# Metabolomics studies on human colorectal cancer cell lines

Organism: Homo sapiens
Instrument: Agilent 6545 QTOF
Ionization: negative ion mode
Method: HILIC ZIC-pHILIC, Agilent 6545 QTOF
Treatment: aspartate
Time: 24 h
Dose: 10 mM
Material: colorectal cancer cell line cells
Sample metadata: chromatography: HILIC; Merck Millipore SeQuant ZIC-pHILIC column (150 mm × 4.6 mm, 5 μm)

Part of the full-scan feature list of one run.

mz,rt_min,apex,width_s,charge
136.951,16.27,1.3e4,22,-
318.116,16.29,1.6e4,18,-
292.015,16.36,4.2e4,16,1
292.036,16.37,2.1e4,16,-
259.090,16.37,1.1e4,9,-
61.989,16.38,4.8e4,49,-
298.115,16.39,1.6e5,17,1
118.064,16.40,2.2e5,22,-
74.035,16.40,1.5e4,23,-
118.051,16.42,4.2e5,23,-
74.025,16.42,3.2e4,24,1
61.999,16.42,2.5e4,50,-
215.032,16.42,1.9e4,36,1
242.051,16.42,1.4e4,40,-
337.904,16.42,1.2e4,76,-
215.050,16.42,1.1e4,36,-
417.094,16.45,1.4e4,26,-
350.039,16.52,1.5e4,22,-
231.061,16.53,2.8e4,13,1
161.045,16.55,9.0e4,21,1
188.072,16.55,3.7e4,15,-
231.080,16.55,1.4e4,14,1
367.127,16.55,1.2e4,37,-
361.006,16.55,1.2e4,24,-
188.056,16.56,7.5e4,16,1
328.057,16.56,4.4e4,22,-
679.104,16.56,1.6e4,16,1
309.079,16.56,1.3e4,20,-
304.081,16.56,1.2e4,18,-
635.141,16.57,2.9e4,14,1
367.105,16.57,2.3e4,43,-
328.078,16.57,2.2e4,23,-
305.044,16.57,1.0e4,16,-
161.060,16.59,4.4e4,22,-
613.159,16.59,2.0e4,11,1
560.873,16.59,1.6e4,66,-
304.060,16.60,2.5e4,16,1
657.122,16.60,1.7e4,16,1
306.075,16.61,2.7e6,18,1
306.118,16.61,3.9e5,9,-
307.098,16.61,1.3e5,18,-
143.046,16.61,1.8e4,18,-
283.029,16.61,9.6e3,43,-
272.087,16.62,5.4e4,18,1
272.107,16.62,2.6e4,18,-
288.065,16.64,1.1e4,18,-
261.072,16.65,1.4e4,15,-
101.025,16.75,1.1e4,41,-
88.041,16.77,3.4e4,22,-
113.024,16.77,1.5e4,41,-
179.056,16.79,3.5e4,16,1
71.014,16.79,1.5e4,26,1
88.052,16.80,1.8e4,22,-
89.025,16.81,2.4e4,40,-
179.072,16.82,1.8e4,17,1
89.037,16.82,1.3e4,37,-
96.981,16.83,2.8e4,20,-
95.962,16.84,1.2e4,18,-
78.960,16.86,2.9e4,20,-
244.058,16.86,1.7e4,18,1
96.970,16.87,4.7e4,19,-
417.095,16.87,1.1e4,4,-
182.058,16.88,1.6e4,20,-
78.970,16.89,1.5e4,20,-
326.108,16.92,2.6e4,14,-
128.035,16.97,1.0e5,22,-
146.046,16.98,2.0e6,20,1
146.071,16.98,3.8e5,7,-
147.064,16.98,4.6e4,20,1
326.127,16.98,2.0e4,14,-
168.028,16.98,1.2e4,20,1
102.056,16.99,1.5e5,20,1
102.069,16.99,7.9e4,20,-
128.049,17.04,5.2e4,22,-
315.080,17.05,1.3e4,13,1
174.057,17.06,3.5e4,16,1
314.095,17.07,1.5e4,13,-
174.040,17.08,6.8e4,16,1
325.145,17.15,4.6e4,20,-
167.044,17.16,1.5e4,22,-
108.013,17.16,1.1e4,24,-
325.124,17.17,9.0e4,20,-
127.051,17.17,4.8e4,18,-
127.065,17.17,2.3e4,18,-
313.112,17.17,1.7e4,14,-
145.061,17.18,9.6e5,14,-
145.076,17.18,3.7e5,19,-
426.020,17.18,2.1e4,19,1
319.026,17.19,1.2e4,21,1
426.044,17.24,1.1e4,16,-
304.069,17.26,2.1e4,15,-
292.057,17.26,1.4e4,14,-
79.958,17.27,5.8e4,25,-
125.011,17.27,2.0e4,26,-
126.004,17.28,2.9e4,24,-
79.968,17.28,2.7e4,26,-
126.016,17.28,1.7e4,24,-
304.089,17.28,1.0e4,15,1
125.023,17.30,9.9e3,22,-
124.007,17.32,8.3e5,18,-
124.021,17.33,3.1e5,26,-
115.004,17.39,2.3e4,18,1
114.020,17.39,1.1e4,19,-
88.052,17.40,6.1e4,18,-
132.030,17.41,7.8e5,14,1
279.026,17.41,1.4e4,16,1
132.045,17.42,2.9e5,19,1
115.017,17.42,1.2e4,18,1
271.003,17.42,1.1e4,22,1
287.048,17.42,1.1e4,14,1
88.041,17.43,1.1e5,18,1
297.972,17.43,1.1e4,19,1
1045.005,17.44,1.2e4,26,-
154.012,17.48,1.2e4,22,-
606.073,17.51,7.7e4,20,-
607.076,17.54,1.6e4,20,1
628.054,17.54,1.3e4,20,1
214.048,17.72,2.2e4,18,1
214.066,17.72,1.1e4,18,-
117.019,17.77,2.3e4,18,1
117.033,17.77,1.1e4,16,-
60.994,17.85,1.1e4,112,-
400.867,17.93,1.3e4,76,-
294.903,17.94,1.5e4,108,-
334.895,17.94,1.3e4,91,-
188.939,17.95,1.7e4,106,-
104.035,18.04,8.3e4,20,-
104.048,18.05,4.0e4,20,-
228.931,18.11,1.3e4,102,-
122.967,18.12,2.3e4,91,-
122.982,18.25,1.1e4,95,-
505.987,18.48,2.7e4,18,1
506.011,18.48,1.4e4,13,-
133.014,18.73,4.4e5,20,1
133.027,18.73,2.3e5,19,1
115.016,18.75,4.7e4,19,-
89.024,18.76,2.6e4,18,1
71.014,18.76,2.0e4,20,-
89.036,18.76,1.1e4,19,-
115.004,18.77,9.5e4,20,1
71.024,18.77,1.1e4,18,-
292.891,19.40,1.1e4,69,-
174.957,19.45,1.4e4,79,-
136.951,19.45,1.2e4,82,-
232.943,19.48,2.5e4,78,-
136.937,19.49,2.5e4,80,-
232.924,19.50,5.1e4,78,-
154.962,19.52,4.9e4,83,-
154.947,19.53,9.4e4,85,-
173.957,19.54,1.8e4,78,-
155.947,19.55,1.1e4,83,-
172.958,19.56,1.6e5,86,-
172.973,19.57,7.9e4,83,-
61.989,19.62,1.2e4,31,-
359.118,19.64,1.0e4,16,1
161.045,19.66,2.2e4,21,-
161.061,19.66,9.9e3,22,-
87.009,19.67,1.1e4,24,-
179.056,19.68,4.1e5,22,1
179.071,19.68,2.1e5,22,1
154.062,20.34,1.2e4,187,-
220.887,20.38,1.0e4,103,-
60.993,20.45,3.2e4,91,-
116.959,20.46,1.1e4,81,-
61.003,20.53,1.7e4,90,-
160.949,20.56,1.9e4,68,1
160.965,20.56,9.6e3,67,-
236.861,20.60,9.8e3,66,-
111.009,20.76,1.1e4,20,-
191.019,20.78,5.7e4,20,1
191.037,20.78,2.7e4,20,1
249.028,21.33,3.5e5,5,-
249.028,21.63,3.5e5,8,-
249.022,21.88,4.4e5,64,-
288.949,22.45,1.1e4,135,-
352.076,22.49,1.4e4,122,-
156.947,22.57,9.7e3,133,-
198.954,22.62,1.2e4,576,-
136.937,23.10,3.0e4,174,-
136.951,23.10,1.5e4,168,-
292.891,23.15,1.8e4,136,-
173.974,23.16,1.2e4,167,-
172.958,23.20,2.1e5,176,-
232.924,23.20,6.1e4,161,-
173.957,23.22,2.3e4,166,-
154.947,23.24,1.2e5,177,-
154.962,23.24,6.0e4,179,-
232.943,23.35,3.0e4,156,-
174.957,23.37,1.7e4,172,-
172.973,23.39,1.0e5,175,-
310.902,23.39,1.1e4,143,-
155.947,23.47,1.4e4,171,-
233.924,23.52,9.5e3,154,-
117.928,24.16,1.4e4,57,-
274.884,24.16,1.0e4,72,1
350.860,24.18,1.1e4,55,-
272.883,24.20,6.6e4,65,1
192.911,24.20,1.8e4,57,-
272.902,24.22,3.2e4,66,1
195.922,24.23,2.6e4,60,-
248.997,24.24,4.3e5,19,-
196.906,24.24,2.5e4,61,-
116.928,24.26,1.3e5,56,-
116.941,24.27,6.2e4,56,1
176.895,24.28,4.0e4,62,-
99.926,24.30,2.1e4,62,-
99.938,24.30,1.1e4,63,-
194.905,24.31,3.2e5,64,-
194.922,24.31,1.6e5,62,-
195.905,24.31,5.2e4,61,-
176.912,24.32,1.9e4,63,-
417.093,24.33,9.5e3,5,1
198.958,24.66,9.9e3,11,-
249.992,24.71,9.7e3,4,-
417.095,24.88,1.0e4,31,-
198.954,24.88,9.8e3,16,-
435.105,24.94,1.3e4,22,-
435.106,25.19,1.3e4,5,-
417.095,25.47,9.5e3,20,-
198.954,25.57,9.9e3,11,-
435.105,25.64,1.4e4,27,-
328.944,25.79,1.3e4,154,-
435.104,25.83,1.6e4,6,-
328.924,26.00,2.5e4,154,-
198.954,26.05,9.5e3,19,-
191.019,26.06,1.2e4,141,1
417.096,26.20,9.5e3,3,-
435.105,26.23,1.8e4,13,-
198.959,26.45,1.0e4,9,-
388.890,26.48,2.7e4,164,-
388.912,26.48,1.4e4,162,1
588.852,26.52,1.2e4,124,-
198.954,26.52,1.0e4,3,-
435.106,26.58,2.0e4,24,-
417.095,26.58,1.1e4,36,-
198.959,26.76,9.9e3,3,-
232.926,26.82,1.0e4,28,-
198.954,26.88,9.8e3,47,-
484.904,26.92,5.2e4,41,-
408.902,27.23,4.7e4,177,1
486.878,27.27,2.4e4,143,-
562.856,27.29,2.8e4,121,-
406.900,27.30,2.8e5,177,1
406.923,27.30,1.5e5,175,-
485.879,27.30,2.7e4,145,-
252.014,27.33,4.0e4,192,-
466.867,27.34,1.6e4,143,-
484.878,27.35,1.1e5,143,-
164.035,27.35,1.1e4,180,-
435.105,27.39,2.3e4,22,-
417.095,27.43,1.2e4,20,-
484.903,27.44,5.5e4,41,-
252.034,27.46,2.1e4,187,-
436.086,27.47,1.1e4,176,-
435.083,27.55,4.3e4,194,-
417.095,27.63,1.2e4,21,-
198.957,27.63,9.7e3,5,-
435.105,27.72,2.1e4,18,-
237.143,27.78,2.4e4,106,-
411.089,27.79,2.4e4,72,-
239.139,27.79,1.8e4,125,-
237.124,27.92,5.0e4,99,-
417.095,28.21,9.9e3,20,-
173.973,28.42,1.5e4,46,-
136.937,28.44,3.4e4,50,-
173.957,28.47,2.8e4,49,-
172.973,28.48,1.2e5,50,-
156.946,28.48,1.1e4,50,-
172.958,28.50,2.5e5,49,-
155.947,28.51,1.4e4,49,-
154.962,28.52,6.7e4,52,-
154.947,28.54,1.2e5,51,-
136.951,28.54,1.6e4,50,-
174.957,28.61,1.9e4,53,-
417.095,28.67,9.5e3,22,-
116.928,28.71,1.8e4,5,-
194.905,28.72,1.0e5,5,-
188.035,28.72,6.1e4,4,1
144.045,28.72,5.9e4,4,1
194.922,28.72,5.3e4,5,-
272.882,28.72,3.7e4,5,-
188.051,28.72,3.3e4,4,-
144.060,28.72,2.9e4,5,-
170.997,28.72,2.2e4,5,-
238.978,28.72,2.0e4,4,-
267.159,28.72,1.5e4,5,-
195.905,28.72,1.5e4,5,-
171.012,28.72,1.2e4,5,-
293.175,28.72,1.2e4,9,1
362.000,28.72,1.1e4,3,-
176.895,28.72,1.0e4,5,-
467.139,28.72,9.9e3,6,1
406.900,28.74,8.3e4,5,1
406.923,28.74,4.1e4,5,1
230.985,28.74,2.1e4,5,-
288.974,28.74,1.9e4,4,-
223.170,28.74,1.8e4,5,-
272.902,28.74,1.7e4,5,-
180.989,28.74,1.4e4,5,-
130.992,28.74,1.2e4,5,-
188.981,28.74,1.2e4,5,-
388.890,28.74,1.2e4,5,-
338.971,28.74,1.1e4,5,-
240.160,28.74,1.0e4,8,-
231.004,28.74,1.0e4,5,-
196.904,28.74,9.9e3,7,-
238.995,28.74,9.6e3,5,-
484.878,28.75,5.6e4,5,1
562.858,28.75,2.8e4,5,1
484.904,28.75,2.8e4,5,-
94.981,28.76,3.3e5,6,-
336.897,28.76,2.9e5,5,1
474.840,28.76,2.5e5,5,1
396.863,28.76,2.5e5,5,1
94.993,28.76,1.8e5,6,-
336.917,28.76,1.5e5,5,1
414.877,28.76,1.4e5,5,1
474.865,28.76,1.3e5,4,1
396.886,28.76,1.3e5,5,1
335.900,28.76,7.1e4,5,-
456.830,28.76,6.1e4,5,1
76.970,28.76,6.0e4,6,-
473.846,28.76,5.8e4,5,-
395.866,28.76,5.6e4,5,-
534.809,28.76,5.3e4,5,1
596.827,28.76,5.0e4,4,1
258.920,28.76,4.6e4,5,1
335.921,28.76,3.6e4,5,-
413.876,28.76,3.3e4,5,-
456.854,28.76,3.1e4,5,-
552.820,28.76,3.0e4,4,1
395.889,28.76,2.8e4,5,-
492.854,28.76,2.7e4,4,1
588.849,28.76,2.5e4,5,1
258.940,28.76,2.4e4,5,-
656.793,28.76,2.1e4,4,1
570.834,28.76,2.1e4,5,1
95.980,28.76,1.8e4,6,-
510.869,28.76,1.7e4,5,1
413.900,28.76,1.7e4,5,-
455.835,28.76,1.4e4,5,-
666.827,28.76,1.4e4,5,1
640.831,28.76,1.3e4,5,1
533.812,28.76,1.3e4,5,-
318.886,28.76,1.2e4,5,1
692.817,28.76,1.2e4,4,1
560.807,28.76,1.1e4,4,1
648.815,28.76,1.1e4,5,1
490.802,28.76,9.5e3,5,1
518.851,28.77,9.9e4,4,1
578.816,28.77,5.9e4,4,1
440.870,28.77,5.6e4,5,1
517.853,28.77,4.4e4,4,-
500.838,28.77,4.3e4,4,1
352.857,28.77,4.1e4,7,1
412.825,28.77,2.9e4,5,-
700.800,28.77,2.9e4,4,1
439.876,28.77,2.9e4,5,-
674.805,28.77,2.9e4,4,1
413.880,28.77,2.8e4,5,-
440.893,28.77,2.8e4,5,-
76.981,28.77,2.8e4,7,-
577.819,28.77,2.7e4,4,-
430.833,28.77,2.7e4,5,1
622.823,28.77,2.2e4,5,1
595.829,28.77,2.2e4,4,-
499.842,28.77,2.1e4,4,-
352.879,28.77,2.0e4,4,1
274.883,28.77,1.9e4,6,-
699.803,28.77,1.8e4,4,-
778.777,28.77,1.7e4,4,1
682.790,28.77,1.5e4,4,1
430.857,28.77,1.4e4,3,-
638.782,28.77,1.4e4,4,1
621.825,28.77,1.3e4,5,-
673.807,28.77,1.3e4,4,-
544.845,28.77,1.3e4,5,1
752.783,28.77,1.1e4,4,1
777.779,28.77,1.1e4,4,-
614.837,28.77,1.0e4,4,1
804.773,28.77,9.7e3,5,1
655.796,28.77,9.6e3,4,-
370.868,28.78,3.9e4,5,1
370.889,28.78,2.1e4,6,1
96.976,28.78,1.9e4,14,-
294.891,28.78,1.6e4,6,-
234.923,28.78,1.6e4,5,-
380.905,28.78,1.2e4,7,1
257.924,28.78,1.1e4,7,-
292.891,28.79,1.2e5,5,-
232.924,28.79,1.2e5,5,-
292.911,28.79,6.5e4,6,1
232.943,28.79,6.1e4,5,-
310.902,28.79,5.5e4,5,1
310.922,28.79,2.8e4,6,-
293.890,28.79,2.5e4,5,-
198.954,28.79,2.4e4,15,-
233.924,28.79,1.9e4,5,-
198.970,28.79,1.2e4,16,-
233.942,28.79,1.0e4,7,-
